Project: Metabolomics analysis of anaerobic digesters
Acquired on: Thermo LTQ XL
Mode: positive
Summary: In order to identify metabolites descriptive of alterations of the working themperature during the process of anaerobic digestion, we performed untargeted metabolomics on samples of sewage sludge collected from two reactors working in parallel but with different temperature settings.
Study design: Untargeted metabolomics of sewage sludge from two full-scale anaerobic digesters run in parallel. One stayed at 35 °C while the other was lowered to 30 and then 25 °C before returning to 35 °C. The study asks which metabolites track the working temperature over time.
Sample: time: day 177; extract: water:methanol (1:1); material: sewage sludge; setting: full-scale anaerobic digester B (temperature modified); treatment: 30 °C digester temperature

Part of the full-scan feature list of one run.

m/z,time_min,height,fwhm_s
326.067,10.84,3.1e4,15
93.808,10.84,2.0e4,23
187.000,10.86,9.9e4,17
761.018,10.86,4.1e4,17
374.963,10.86,3.1e4,40
186.974,10.86,2.9e4,19
530.981,10.86,2.6e4,40
65.012,10.86,2.6e4,28
187.011,10.86,1.7e4,17
375.250,10.86,1.6e4,6
287.116,10.87,6.2e4,10
490.963,10.87,2.1e4,27
269.013,10.89,2.7e4,18
140.001,10.89,2.3e4,11
162.950,10.90,7.8e4,40
62.981,10.92,3.4e4,13
164.920,10.93,1.6e5,16
492.932,10.93,2.7e4,16
158.912,10.93,1.6e4,16
142.938,10.95,2.3e5,14
413.084,10.95,2.8e4,12
328.954,10.95,1.8e4,5
186.983,10.96,2.1e4,19
246.924,10.98,1.2e5,12
328.927,10.98,7.9e4,12
410.930,10.98,4.3e4,14
186.976,10.98,1.8e4,12
96.922,10.98,1.2e4,7
508.990,10.99,2.7e4,39
331.080,11.00,4.1e4,13
128.953,11.02,5.5e4,47
448.978,11.02,4.7e4,56
595.198,11.02,2.4e4,16
186.976,11.02,1.6e4,27
432.980,11.02,1.3e4,5
258.131,11.03,7.6e4,11
180.894,11.03,2.9e4,9
204.967,11.03,2.6e4,26
187.007,11.03,1.8e4,17
122.965,11.03,1.7e4,7
226.988,11.05,7.5e4,45
105.007,11.05,5.0e4,6
82.945,11.05,3.9e4,11
262.897,11.05,2.4e4,10
187.032,11.05,2.0e4,14
106.997,11.05,1.9e4,7
268.986,11.05,1.9e4,10
134.117,11.05,1.7e4,16
535.086,11.05,1.3e4,19
414.077,11.06,2.1e4,30
121.974,11.08,2.9e4,5
464.126,11.08,2.2e4,7
495.089,11.08,1.8e4,9
186.984,11.08,1.8e4,9
165.010,11.08,1.7e4,14
186.991,11.09,8.0e4,9
450.650,11.09,5.9e4,18
308.088,11.09,3.1e4,26
391.102,11.09,1.9e4,24
279.159,11.09,1.3e4,10
286.970,11.11,2.7e4,15
268.976,11.11,1.3e4,14
366.975,11.12,1.0e5,59
331.081,11.12,5.1e4,24
452.635,11.15,4.7e4,18
286.107,11.15,1.7e4,15
458.636,11.15,1.7e4,32
299.044,11.15,1.6e4,27
390.099,11.17,2.0e5,67
80.948,11.17,1.4e5,46
287.117,11.17,1.0e5,15
576.086,11.17,3.9e4,30
615.185,11.17,2.9e4,39
285.975,11.17,2.7e4,33
156.042,11.17,2.0e4,13
308.086,11.17,2.0e4,16
82.945,11.18,3.6e4,27
597.174,11.18,2.5e4,10
64.030,11.18,2.3e4,9
392.095,11.18,2.0e4,17
268.102,11.18,1.7e4,11
82.026,11.19,6.7e4,11
308.103,11.19,3.1e4,29
269.006,11.19,2.8e4,13
463.625,11.19,2.3e4,24
262.091,11.19,2.0e4,9
453.583,11.19,1.8e4,8
105.004,11.19,1.2e4,6
309.099,11.21,2.6e5,57
412.081,11.21,2.3e5,45
494.083,11.21,1.0e5,52
371.079,11.21,2.6e4,17
64.023,11.21,2.1e4,20
288.117,11.21,1.9e4,7
386.074,11.22,1.1e4,7
151.096,11.22,9.1e3,8
391.103,11.24,2.5e4,22
375.251,11.24,1.7e4,62
140.001,11.25,3.9e4,18
451.150,11.25,3.0e4,11
463.626,11.25,2.6e4,14
241.102,11.25,1.7e4,11
326.067,11.27,4.2e4,24
594.205,11.27,3.1e4,13
310.099,11.27,2.4e4,33
173.787,11.27,2.0e4,48
121.974,11.27,1.9e4,13
388.036,11.27,1.7e4,12
158.912,11.27,1.4e4,25
99.360,11.27,9.6e3,16
325.072,11.28,5.1e4,27
332.074,11.28,3.8e4,31
453.083,11.28,2.6e4,23
551.354,11.28,2.5e4,37
106.086,11.28,1.8e4,6
568.332,11.28,1.2e4,6
81.988,11.30,3.1e4,11
96.921,11.30,2.5e4,18
483.622,11.31,2.7e4,31
539.255,11.31,2.5e4,9
453.136,11.31,2.1e4,24
146.094,11.31,9.6e3,16
105.000,11.33,2.1e4,18
367.978,11.33,1.6e4,10
164.948,11.33,1.6e4,6
268.977,11.33,1.2e4,10
262.981,11.34,1.1e5,97
308.089,11.34,2.2e4,29
114.091,11.34,1.3e4,16
345.988,11.34,1.1e4,5
106.086,11.35,1.5e4,18
451.616,11.35,1.3e4,5
498.254,11.37,1.4e4,8
161.092,11.37,1.1e4,5
286.119,11.38,3.3e4,28
165.113,11.38,3.1e4,4
268.103,11.38,1.9e4,14
539.757,11.38,1.6e4,8
594.205,11.40,3.1e4,11
570.337,11.40,1.0e4,5
284.972,11.43,3.3e5,75
325.073,11.43,6.3e4,16
74.096,11.43,3.9e4,23
104.999,11.43,1.7e4,8
187.002,11.44,1.6e4,17
286.098,11.44,9.3e3,6
194.631,11.46,1.1e4,29
609.177,11.47,4.1e4,10
130.159,11.47,2.3e4,11
347.032,11.47,1.7e4,9
344.984,11.49,9.5e4,70
81.988,11.49,7.1e4,13
260.928,11.49,2.8e4,39
286.108,11.49,1.8e4,7
277.062,11.50,1.6e4,35
286.130,11.50,1.1e4,7
302.944,11.50,1.0e4,8
413.085,11.52,1.5e4,12
326.067,11.53,5.5e4,23
123.092,11.53,3.4e4,9
559.344,11.53,2.2e4,6
122.945,11.53,1.7e4,14
510.057,11.53,1.5e4,25
311.095,11.53,1.4e4,12
269.102,11.53,1.1e4,5
300.946,11.55,5.6e4,27
262.925,11.55,1.4e4,9
508.332,11.55,1.0e4,7
164.105,11.56,1.4e4,9
389.213,11.56,1.4e4,22
79.988,11.56,1.3e4,18
114.091,11.56,1.2e4,28
105.001,11.56,8.4e3,7
98.918,11.57,2.1e4,8
308.105,11.57,1.7e4,7
611.354,11.57,1.4e4,26
66.149,11.59,1.4e4,53
112.895,11.59,1.1e4,7
104.109,11.59,1.1e4,7
406.073,11.60,5.0e4,48
82.026,11.60,4.3e4,25
204.967,11.60,3.2e4,47
288.117,11.60,2.5e4,11
144.927,11.60,1.9e4,40
180.987,11.62,5.4e4,35
286.099,11.62,1.5e4,5
382.949,11.63,2.0e4,38
65.012,11.66,1.6e4,9
147.076,11.66,1.4e4,10
218.943,11.68,1.2e5,53
325.073,11.68,6.2e4,11
96.921,11.68,5.2e4,4
165.109,11.68,3.9e4,17
242.962,11.68,1.9e4,33
610.178,11.68,1.3e4,12
76.503,11.68,1.1e4,26
176.102,11.68,9.7e3,5
450.648,11.69,3.3e4,13
286.106,11.69,2.7e4,26
218.113,11.69,1.1e4,5
510.057,11.69,1.0e4,4
136.940,11.71,4.0e5,14
360.958,11.71,3.6e4,48
428.055,11.71,3.3e4,45
148.060,11.71,2.8e4,20
98.919,11.71,1.6e4,16
158.912,11.71,1.3e4,6
551.354,11.71,1.2e4,5
176.139,11.72,8.4e3,4
292.959,11.74,1.0e4,6
80.948,11.75,5.5e4,7
331.081,11.75,2.1e4,9
122.945,11.78,1.2e4,8
122.964,11.79,7.9e4,59
346.052,11.79,7.5e4,70
286.120,11.79,4.1e4,27
286.107,11.79,3.7e4,8
146.094,11.79,1.5e4,12
286.098,11.79,1.5e4,8
104.108,11.79,1.4e4,4
524.306,11.79,1.1e4,5
402.047,11.79,8.8e3,7
96.921,11.81,5.4e4,37
165.113,11.81,4.6e4,26
198.185,11.81,2.2e4,86
121.974,11.81,1.6e4,22
286.103,11.81,1.4e4,17
311.095,11.81,1.4e4,22
309.099,11.82,1.8e5,46
326.068,11.82,6.5e4,17
507.328,11.82,3.5e4,29
78.955,11.82,1.7e4,34
234.917,11.82,1.4e4,18
104.070,11.82,1.4e4,4
368.051,11.82,1.3e4,25
164.113,11.82,1.1e4,7
153.063,11.82,1.1e4,17
464.307,11.82,1.0e4,7
121.969,11.84,2.0e4,33
286.126,11.84,1.5e4,20
362.026,11.84,1.4e4,26
510.057,11.84,1.2e4,5
212.106,11.85,3.0e4,13
217.104,11.85,1.2e4,26
255.017,11.87,1.3e4,12
195.079,11.88,2.6e5,16
239.044,11.88,1.8e4,16
247.129,11.88,1.6e4,11
180.894,11.88,1.0e4,10
217.061,11.90,8.1e4,14
138.938,11.91,4.0e4,67
594.204,11.91,3.2e4,11
366.054,11.93,2.8e4,57
332.074,11.93,1.6e4,13
148.060,11.93,1.5e4,14
459.635,11.93,1.3e4,45
194.630,11.93,9.2e3,29
233.036,11.94,3.8e4,16
286.106,11.94,3.3e4,11
118.086,11.94,2.1e4,14
308.105,11.94,1.7e4,12
494.083,11.94,1.3e4,7
82.026,11.96,2.4e4,11
363.006,11.96,9.2e3,4
326.068,11.97,7.9e4,10
594.204,11.97,2.8e4,17
308.088,11.97,2.4e4,20
286.097,11.97,1.3e4,11
289.110,11.97,1.3e4,8
158.912,11.97,1.2e4,30
463.307,11.97,1.2e4,4
458.347,11.97,1.0e4,7
146.093,11.97,9.5e3,7
165.113,11.99,6.3e4,20
165.109,11.99,4.5e4,18
268.097,11.99,4.4e4,7
76.075,11.99,2.3e4,15
220.941,11.99,1.7e4,56
192.141,12.00,7.7e4,46
80.948,12.00,3.6e4,15
98.919,12.00,1.8e4,13
222.152,12.00,1.5e4,39
324.077,12.02,1.8e4,11
348.048,12.02,9.3e3,9
288.117,12.03,2.7e4,43
80.993,12.03,2.0e4,47
286.099,12.03,1.6e4,19
256.973,12.03,1.2e4,4
105.995,12.04,2.7e4,19
324.062,12.04,1.9e4,19
60.063,12.04,1.7e4,19
106.971,12.04,1.4e4,17
78.955,12.04,1.3e4,9
83.060,12.04,8.0e3,4
463.302,12.06,3.3e4,102
308.090,12.06,1.9e4,6
459.137,12.06,1.6e4,19
508.331,12.06,1.2e4,11
242.962,12.06,1.0e4,23
151.096,12.06,8.9e3,8
82.026,12.07,2.6e4,18
611.172,12.07,1.7e4,16
426.987,12.07,1.1e4,4
310.099,12.09,2.2e4,38
610.178,12.09,1.6e4,30
122.945,12.09,1.4e4,18
81.988,12.10,6.3e4,45
595.197,12.10,2.3e4,25
601.690,12.10,1.8e4,16
376.932,12.10,7.7e3,4
60.063,12.12,1.4e4,8
384.025,12.12,1.0e4,10
451.152,12.13,2.0e4,4
82.945,12.13,1.2e4,22
146.093,12.13,1.1e4,20
402.047,12.13,9.6e3,12
382.028,12.15,2.5e4,52
593.703,12.15,1.8e4,19
326.067,12.16,9.7e4,18
268.097,12.16,5.6e4,5
212.087,12.16,3.2e4,75
346.163,12.16,2.0e4,33
274.274,12.16,8.2e3,6
286.130,12.18,1.3e4,11
471.352,12.18,1.2e4,12
104.107,12.21,2.0e5,17
344.167,12.22,3.3e5,51
593.201,12.22,1.5e5,45
609.175,12.22,6.8e4,41
289.112,12.22,2.0e4,6
451.647,12.22,1.8e4,35
77.071,12.22,1.4e4,51
234.917,12.22,1.3e4,11
327.071,12.22,1.2e4,16
655.381,12.22,9.8e3,6
269.097,12.22,9.0e3,5
601.189,12.24,1.9e4,48
414.321,12.24,1.1e4,21
546.398,12.24,1.1e4,7
458.636,12.25,4.1e4,22
104.990,12.25,2.4e4,12
112.896,12.25,2.0e4,16
449.219,12.25,1.9e4,8
78.955,12.25,1.3e4,26
294.929,12.25,1.1e4,28
215.125,12.25,8.4e3,11
165.109,12.27,6.4e4,10
286.121,12.27,4.8e4,15
286.107,12.27,4.7e4,30
286.105,12.27,4.0e4,9
308.089,12.27,3.1e4,15
451.149,12.27,2.6e4,10
164.107,12.27,2.5e4,8
362.026,12.27,1.5e4,13
150.094,12.27,1.2e4,19
286.097,12.28,1.8e4,9
80.993,12.28,1.3e4,8
286.093,12.28,1.0e4,10
568.332,12.28,9.6e3,19
480.279,12.28,8.8e3,17
98.919,12.30,1.5e4,14
450.649,12.33,6.0e4,32
324.078,12.33,2.3e4,17
120.968,12.33,1.5e4,10
345.170,12.34,3.0e4,45
164.106,12.34,2.5e4,10
176.140,12.34,2.1e4,10
463.305,12.34,1.7e4,12
384.025,12.34,1.4e4,4
524.305,12.34,1.3e4,12
551.354,12.35,1.6e4,62
214.084,12.35,1.4e4,37
331.081,12.35,9.5e3,15
122.945,12.35,9.1e3,18
165.109,12.37,6.6e4,6
286.098,12.37,1.6e4,9
105.042,12.38,8.2e4,39
697.523,12.38,2.1e4,11
270.094,12.38,1.0e4,9
391.284,12.38,8.8e3,12
171.149,12.40,4.8e4,57
80.948,12.40,2.1e4,4
308.105,12.40,1.1e4,11
268.083,12.40,1.0e4,8
151.096,12.40,9.8e3,5
289.113,12.41,2.0e4,25
124.095,12.41,1.4e4,13
398.002,12.41,8.8e3,16
234.917,12.41,8.7e3,12
165.109,12.43,8.2e4,4
74.096,12.43,7.7e4,31
326.067,12.43,7.0e4,30
594.206,12.43,2.3e4,8
204.141,12.43,2.1e4,115
117.113,12.43,1.4e4,9
186.995,12.44,1.5e5,12
81.988,12.44,6.7e4,25
268.103,12.44,3.0e4,7
164.106,12.44,2.0e4,7
96.921,12.46,3.8e4,29
